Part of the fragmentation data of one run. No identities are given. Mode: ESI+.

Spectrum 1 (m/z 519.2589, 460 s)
strong (>30%): 519.260
medium (5-30%): 517.364 517.412
weak (<5%): 162.976 181.065 191.085 212.993 459.261 516.443 517.306 517.470

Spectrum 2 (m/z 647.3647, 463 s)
strong (>30%): 647.364
weak (<5%): 90.950 104.967 107.943 147.097 158.944 184.869 184.960 209.061 226.935 230.930 252.858 291.103 347.167 437.191 441.286 645.342 645.516

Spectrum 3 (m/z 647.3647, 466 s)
strong (>30%): 647.364
weak (<5%): 90.949 123.022 158.945 172.961 175.015 189.031 197.059 226.938 240.955 279.110 347.166 383.202 441.284 587.506 591.397 645.287 645.357 645.393 645.489 645.539

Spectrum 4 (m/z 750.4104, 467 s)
strong (>30%): 709.383 710.385 711.383
medium (5-30%): 226.934 712.387
weak (<5%): 88.084 158.945 172.956 193.065 216.907 240.954 315.189 437.186 685.430 686.442 693.351 695.344 696.362 713.380 747.531 750.400

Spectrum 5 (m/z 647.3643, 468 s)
strong (>30%): 647.364
weak (<5%): 80.920 90.951 147.093 151.055 158.946 184.873 226.936 304.967 347.167 403.239 441.277 442.297 586.537 608.423 609.430 644.523 645.420 645.496 645.551

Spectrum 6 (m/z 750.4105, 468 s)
strong (>30%): 709.382 710.386 711.383
medium (5-30%): 712.387
weak (<5%): 88.088 122.071 158.945 226.936 240.953 243.932 685.436 686.434 693.347 695.353 710.246 713.396 747.585 750.409

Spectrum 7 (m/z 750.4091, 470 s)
strong (>30%): 709.383 710.384 711.382
medium (5-30%): 88.085 712.383
weak (<5%): 90.950 158.942 193.065 226.931 685.429 686.434 693.344 694.369 695.351 710.316 713.389 714.404 750.409

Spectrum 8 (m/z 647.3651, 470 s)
strong (>30%): 608.420 647.365
medium (5-30%): 90.950 147.095 156.964 158.946 184.867 226.935 240.951 253.086 261.098 291.104 347.167 348.167 441.285 442.301 585.511 591.394 609.425 645.353 645.491 645.554

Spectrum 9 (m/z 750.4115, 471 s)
strong (>30%): 709.382 710.385 711.382
medium (5-30%): 712.385
weak (<5%): 88.085 158.942 172.959 196.979 197.065 226.938 240.950 685.434 686.436 693.344 694.356 695.350 713.389 747.538 748.484 748.534 750.415

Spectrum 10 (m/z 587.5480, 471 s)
strong (>30%): 587.548
medium (5-30%): 519.258 520.257 585.447 585.513
weak (<5%): 123.020 134.984 158.944 172.960 197.062 255.216 341.149 351.169 474.300 497.278 521.274 585.364

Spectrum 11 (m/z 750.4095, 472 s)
strong (>30%): 709.382 710.386 711.383
medium (5-30%): 712.387
weak (<5%): 88.085 90.950 158.945 172.962 216.905 226.939 240.951 685.423 693.348 694.358 695.350 713.387 747.427 748.537 750.408

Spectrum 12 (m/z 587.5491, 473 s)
strong (>30%): 519.259 587.547
medium (5-30%): 520.262 585.443
weak (<5%): 104.966 158.941 176.996 200.933 237.096 418.244 475.305 497.273 521.267 585.357

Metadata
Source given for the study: Skin microbe isolates
MS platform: impact HD
This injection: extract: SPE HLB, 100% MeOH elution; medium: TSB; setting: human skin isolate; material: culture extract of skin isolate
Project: Human Skin Microbiome Isolates
